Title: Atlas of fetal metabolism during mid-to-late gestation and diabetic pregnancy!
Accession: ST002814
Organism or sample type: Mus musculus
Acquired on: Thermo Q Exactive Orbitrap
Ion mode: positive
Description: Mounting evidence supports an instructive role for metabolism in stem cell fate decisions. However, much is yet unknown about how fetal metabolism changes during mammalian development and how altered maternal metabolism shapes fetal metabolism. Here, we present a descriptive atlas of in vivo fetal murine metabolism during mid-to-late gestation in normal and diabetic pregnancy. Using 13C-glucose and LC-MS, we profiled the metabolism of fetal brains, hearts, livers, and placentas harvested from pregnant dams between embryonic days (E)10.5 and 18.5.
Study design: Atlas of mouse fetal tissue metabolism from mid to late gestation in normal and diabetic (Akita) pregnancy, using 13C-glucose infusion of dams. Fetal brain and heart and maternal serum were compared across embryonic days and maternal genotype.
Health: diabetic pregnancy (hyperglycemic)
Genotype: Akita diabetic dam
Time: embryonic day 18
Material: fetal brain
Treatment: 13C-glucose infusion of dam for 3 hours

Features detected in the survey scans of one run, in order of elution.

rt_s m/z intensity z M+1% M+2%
653 369.249 1.2e5 1 19 -
653 406.145 4.8e4 - - -
653 363.988 7.9e3 - - -
653 400.969 7.1e3 - - -
653 365.995 6.6e3 - - -
653 171.089 6.0e3 - - -
656 341.003 1.1e5 1 19 14
656 133.080 5.3e4 - - -
656 133.058 4.8e4 - - -
656 322.992 4.3e4 - - -
656 133.101 2.2e4 - - -
656 133.112 1.8e4 - - -
656 344.013 1.4e4 - - -
656 116.057 1.2e4 - - -
656 347.023 1.1e4 - - -
660 344.184 7.6e4 1 16 -
660 483.991 6.0e4 - - -
660 133.137 5.7e4 - - -
660 133.102 4.1e4 - - -
660 133.092 4.0e4 - - -
660 188.176 2.1e4 - - -
660 527.033 1.7e4 - - -
660 133.104 1.6e4 - - -
660 116.104 1.6e4 - - -
660 177.087 1.4e4 - - -
660 505.957 1.3e4 - - -
660 133.118 1.2e4 - - -
660 253.097 9.9e3 - - -
660 505.973 9.7e3 - - -
660 198.123 7.0e3 - - -
663 464.080 1.2e5 1 40 25
663 357.249 1.2e5 1 20 -
663 155.079 1.0e5 1 8 6
663 306.092 7.7e4 - - -
663 136.107 3.1e4 - - -
663 163.108 2.7e4 - - -
663 177.061 2.7e4 - - -
663 328.074 2.6e4 - - -
663 70.066 2.3e4 - - -
663 486.062 1.7e4 - - -
663 195.059 1.4e4 - - -
663 196.093 1.2e4 - - -
663 137.110 7.8e3 - - -
663 252.063 5.6e3 - - -
663 330.202 5.1e3 - - -
667 133.056 7.7e4 - - -
667 133.092 4.2e4 - - -
667 212.058 4.2e4 - - -
667 179.128 2.8e4 - - -
667 116.037 1.9e4 - - -
667 116.085 1.7e4 - - -
667 133.087 1.0e4 - - -
667 118.052 1.0e4 - - -
667 275.037 9.5e3 - - -
667 185.990 6.7e3 - - -
670 306.075 4.1e4 - - -
670 372.034 2.4e4 - - -
670 158.922 1.2e4 - - -
670 104.083 8.9e3 - - -
670 354.035 7.1e3 - - -
674 142.948 7.5e4 - - -
674 424.101 3.2e4 - - -
674 137.984 3.1e4 - - -
674 212.016 3.0e4 - - -
674 243.158 1.2e4 - - -
674 221.017 8.3e3 - - -
674 240.925 7.3e3 - - -
677 212.010 4.8e4 - - -
677 203.006 3.8e4 - - -
677 144.102 3.1e4 - - -
677 250.038 2.9e4 1 27 -
677 161.120 1.3e4 - - -
677 340.019 1.2e4 - - -
677 232.165 8.3e3 - - -
677 200.184 7.3e3 - - -
677 140.021 7.2e3 - - -
677 207.134 6.8e3 - - -
677 205.004 6.8e3 - - -
677 244.033 6.6e3 - - -
677 274.176 5.8e3 - - -
681 372.215 4.3e4 - - -
681 161.074 3.2e4 - - -
681 161.150 2.6e4 - - -
681 218.984 2.6e4 - - -
681 201.973 1.5e4 - - -
681 180.062 8.0e3 - - -
681 161.137 5.8e3 - - -
681 236.112 5.2e3 - - -
681 400.886 4.8e3 - - -
684 358.029 7.1e4 - - -
684 362.984 4.8e4 - - -
684 183.110 3.7e4 - - -
684 188.139 1.9e4 - - -
684 275.090 1.5e4 - - -
684 205.092 1.4e4 - - -
684 384.967 1.2e4 - - -
684 242.999 1.2e4 - - -
684 280.983 7.2e3 - - -
684 116.107 6.2e3 - - -
684 205.118 5.7e3 - - -
684 346.981 5.5e3 - - -
688 164.930 2.7e4 - - -
688 161.182 2.3e4 - - -
688 161.105 2.1e4 - - -
688 217.950 1.9e4 - - -
688 162.125 1.7e4 - - -
688 104.059 8.0e3 - - -
688 198.001 7.7e3 - - -
688 351.937 5.7e3 - - -
688 242.907 4.9e3 - - -
688 166.050 4.4e3 - - -
691 598.067 8.9e4 1 15 -
691 177.102 6.9e4 1 9 -
691 160.076 5.7e4 1 11 -
691 603.023 2.6e4 - - -
691 405.009 1.3e4 - - -
691 297.960 8.9e3 - - -
691 319.160 6.3e3 - - -
691 245.149 4.8e3 - - -
691 342.169 4.8e3 - - -
695 499.079 2.6e4 - - -
695 586.993 1.5e4 - - -
695 203.956 1.4e4 - - -
695 585.959 1.0e4 - - -
695 260.010 7.7e3 - - -
695 290.034 7.4e3 - - -
695 273.960 6.7e3 - - -
698 523.997 1.3e5 1 12 5
698 563.976 2.8e4 - - -
698 261.121 2.5e4 - - -
698 545.981 2.5e4 - - -
698 562.993 1.9e4 - - -
698 203.150 1.6e4 - - -
698 202.921 1.4e4 - - -
698 256.059 1.4e4 - - -
698 581.004 1.1e4 - - -
698 274.057 9.4e3 - - -
698 643.942 6.5e3 - - -
702 128.954 4.0e4 - - -
702 220.925 2.0e4 - - -
702 160.108 1.9e4 - - -
702 186.944 1.7e4 - - -
702 203.053 1.3e4 - - -
702 168.946 1.2e4 - - -
702 197.008 1.0e4 - - -
702 96.958 8.8e3 - - -
702 239.932 8.5e3 - - -
702 561.944 7.5e3 - - -
702 222.921 7.2e3 - - -
702 250.994 5.9e3 - - -
702 202.107 5.6e3 - - -
702 261.191 5.6e3 - - -
702 118.091 5.4e3 - - -
702 665.925 4.9e3 - - -
702 286.201 4.7e3 - - -
705 193.095 3.9e4 - - -
705 209.069 2.3e4 - - -
705 120.972 2.0e4 - - -
705 144.927 2.0e4 - - -
705 162.929 1.7e4 - - -
705 223.954 1.4e4 - - -
705 163.033 1.3e4 - - -
705 136.950 7.1e3 - - -
705 180.904 5.7e3 - - -
709 122.006 3.1e4 - - -
709 197.017 1.2e4 - - -
709 291.068 1.2e4 - - -
709 202.068 9.6e3 - - -
709 212.033 6.6e3 - - -
709 219.983 6.4e3 - - -
713 257.180 2.3e5 - - -
713 325.160 7.6e4 1 15 -
713 254.170 4.0e4 1 25 -
713 487.212 1.1e4 - - -
713 83.061 6.8e3 - - -
713 217.082 5.3e3 - - -
716 84.081 5.4e4 - - -
716 266.078 2.8e4 - - -
716 231.069 2.8e4 - - -
716 256.176 2.6e4 - - -
716 249.067 2.4e4 - - -
716 225.052 2.0e4 - - -
716 347.142 2.0e4 - - -
716 233.149 1.6e4 - - -
716 89.108 1.3e4 - - -
716 118.100 8.7e3 - - -
716 211.072 8.6e3 - - -
719 79.022 1.4e5 - - -
719 147.095 1.3e5 - - -
719 212.129 1.3e5 - - -
719 146.165 9.5e4 - - -
719 212.059 8.9e4 - - -
719 251.135 6.7e4 - - -
719 267.112 5.8e4 - - -
719 209.075 5.4e4 - - -
719 229.154 5.2e4 - - -
719 260.171 3.7e4 - - -
719 246.223 2.8e4 - - -
719 204.134 2.6e4 - - -
719 363.046 2.5e4 - - -
719 130.102 2.4e4 - - -
719 267.059 2.0e4 - - -
719 670.102 1.6e4 - - -
719 198.112 1.4e4 - - -
719 392.286 9.2e3 - - -
719 242.158 9.0e3 - - -
719 153.127 8.7e3 - - -
722 147.101 8.5e4 - - -
722 255.097 8.4e4 1 14 -
722 359.164 8.1e4 - - -
722 123.594 7.8e4 - - -
722 210.108 7.4e4 - - -
722 413.163 5.8e4 1 19 -
722 340.189 5.5e4 - - -
722 337.169 5.3e4 - - -
722 289.053 4.2e4 - - -
722 317.218 4.1e4 - - -
722 207.050 4.0e4 - - -
722 130.070 3.1e4 - - -
722 247.178 2.9e4 - - -
722 353.146 2.7e4 - - -
722 207.092 2.4e4 - - -
722 435.146 1.7e4 - - -
722 169.036 1.5e4 - - -
722 457.140 1.4e4 - - -
722 429.141 1.3e4 - - -
722 173.109 1.3e4 - - -
722 113.060 1.1e4 - - -
722 454.195 9.0e3 - - -
722 146.118 8.7e3 - - -
722 253.132 8.2e3 - - -
722 216.066 7.2e3 - - -
722 421.321 6.9e3 - - -
726 185.068 1.9e5 - - -
726 84.081 1.8e5 1 7 -
726 337.182 1.6e5 1 19 -
726 315.187 1.4e5 1 20 17
726 129.102 1.4e5 - - -
726 331.164 7.9e4 - - -
726 461.292 7.9e4 1 37 -
726 477.270 7.4e4 - - -
726 226.086 6.1e4 - - -
726 267.071 5.3e4 - - -
726 483.273 5.0e4 1 35 -
726 629.379 3.4e4 - - -
726 154.044 3.1e4 - - -
726 607.398 2.9e4 - - -
726 435.158 2.7e4 - - -
726 581.250 2.6e4 - - -
726 499.251 2.6e4 - - -
726 645.357 2.5e4 - - -
726 246.284 2.4e4 - - -
726 559.269 2.3e4 - - -
726 413.176 2.3e4 - - -
726 225.090 2.3e4 - - -
726 402.164 2.0e4 - - -
726 623.375 1.9e4 - - -
726 290.268 1.8e4 - - -
726 380.182 1.8e4 - - -
726 345.048 1.8e4 - - -
726 527.250 1.6e4 - - -
726 447.032 1.6e4 - - -
726 631.368 1.5e4 - - -
726 369.055 1.1e4 - - -
726 299.305 1.1e4 - - -
726 151.087 9.9e3 - - -
726 128.107 9.8e3 - - -
726 225.123 9.7e3 - - -
726 264.159 7.7e3 - - -
729 174.124 6.8e4 - - -
729 423.182 2.1e4 - - -
729 130.091 1.9e4 - - -
729 74.024 1.7e4 - - -
729 285.069 1.3e4 - - -
729 358.019 1.3e4 - - -
729 111.092 1.0e4 - - -
729 252.137 9.9e3 - - -
729 618.073 9.8e3 - - -
732 147.122 7.5e4 - - -
732 147.088 7.3e4 - - -
732 320.218 2.8e4 - - -
732 130.047 2.8e4 - - -
732 658.245 2.7e4 - - -
732 112.076 2.3e4 - - -
732 117.066 1.3e4 - - -
732 147.081 1.2e4 - - -
732 372.191 1.1e4 - - -
732 142.123 8.8e3 - - -
732 115.076 8.7e3 - - -
732 258.110 8.5e3 - - -
735 490.164 2.2e5 1 19 -
735 512.147 5.8e4 - - -
735 506.128 3.7e4 - - -
735 212.108 3.2e4 - - -
735 385.244 2.7e4 - - -
735 621.694 1.4e4 - - -
739 679.269 4.9e4 - - -
739 546.159 3.0e4 - - -
739 492.139 2.8e4 - - -
739 710.364 1.7e4 - - -
739 128.071 1.6e4 - - -
739 827.197 1.6e4 - - -
739 332.185 1.4e4 - - -
739 279.101 1.2e4 - - -
739 154.086 1.2e4 - - -
739 274.273 8.9e3 - - -
742 212.178 1.5e5 1 6 -
742 256.165 1.0e5 1 14 -
742 286.055 9.5e4 1 12 -
742 322.057 9.3e4 - - -
742 322.096 8.3e4 - - -
742 212.055 7.3e4 - - -
742 258.060 7.2e4 - - -
742 811.225 4.9e4 1 36 -
742 130.050 2.9e4 - - -
742 490.150 2.7e4 - - -
742 240.050 2.0e4 - - -
742 204.123 1.7e4 - - -
742 73.902 1.2e4 - - -
742 201.112 1.1e4 - - -
742 316.161 9.0e3 - - -
742 171.053 8.9e3 - - -
742 207.124 8.9e3 - - -
745 367.134 1.9e5 1 17 -
745 492.182 1.8e5 1 23 -
745 276.071 1.5e5 1 11 -
745 986.196 1.3e5 1 35 -
745 353.118 1.1e5 - - -
745 681.100 1.1e5 1 23 -
745 194.045 1.0e5 - - -
745 212.105 7.8e4 - - -
745 385.072 7.6e4 1 28 -
745 73.903 7.5e4 - - -
745 687.111 6.6e4 1 19 -
745 571.120 5.0e4 - - -
745 981.242 4.9e4 - - -
745 397.108 4.8e4 - - -
745 533.164 4.8e4 - - -
745 240.142 4.6e4 - - -
745 643.146 4.2e4 - - -
745 212.081 4.1e4 - - -
745 195.088 3.4e4 - - -
745 73.352 3.3e4 - - -
745 80.518 2.9e4 - - -
745 876.213 2.7e4 - - -
745 129.017 2.3e4 - - -
745 703.078 1.8e4 - - -
745 166.050 1.7e4 - - -
745 667.105 1.7e4 - - -
745 348.072 1.7e4 - - -
745 176.034 1.7e4 - - -
745 400.053 1.6e4 - - -
745 309.094 1.5e4 - - -
745 87.007 1.4e4 - - -
745 210.061 9.5e3 - - -
745 384.220 7.9e3 - - -
748 152.047 8.3e4 - - -
748 322.141 3.9e4 - - -
748 322.235 3.1e4 - - -
748 322.019 2.5e4 - - -
748 193.133 1.9e4 - - -
748 833.210 1.8e4 - - -
748 365.206 1.6e4 - - -
748 382.200 1.5e4 - - -
748 342.202 1.5e4 - - -
748 439.210 1.1e4 - - -
748 422.036 1.1e4 - - -
748 122.060 9.6e3 - - -
748 134.081 9.3e3 - - -
748 463.095 9.1e3 - - -
748 330.202 8.8e3 - - -
748 195.065 8.7e3 - - -
751 175.090 1.3e5 1 14 -
751 212.174 9.3e4 - - -
751 496.188 8.5e4 1 22 -
751 175.096 8.2e4 - - -
751 212.010 7.9e4 1 11 -
751 175.085 6.5e4 - - -
751 213.094 6.4e4 - - -
751 401.049 6.2e4 1 17 -
751 423.031 2.4e4 - - -
751 252.144 2.4e4 - - -
751 175.081 2.1e4 - - -
751 243.137 1.5e4 - - -
751 162.076 1.3e4 - - -
751 180.086 1.3e4 - - -
751 235.117 1.0e4 - - -
751 406.222 8.4e3 - - -
751 202.107 7.6e3 - - -
755 175.125 1.2e5 - - -
755 366.040 1.1e5 1 13 -
755 175.152 9.1e4 - - -
755 136.021 5.1e4 - - -
755 102.055 2.2e4 - - -
755 382.014 2.0e4 - - -
755 464.004 1.7e4 - - -
755 459.048 1.5e4 - - -
755 442.022 1.5e4 - - -
755 238.180 1.5e4 - - -
755 73.063 1.3e4 - - -
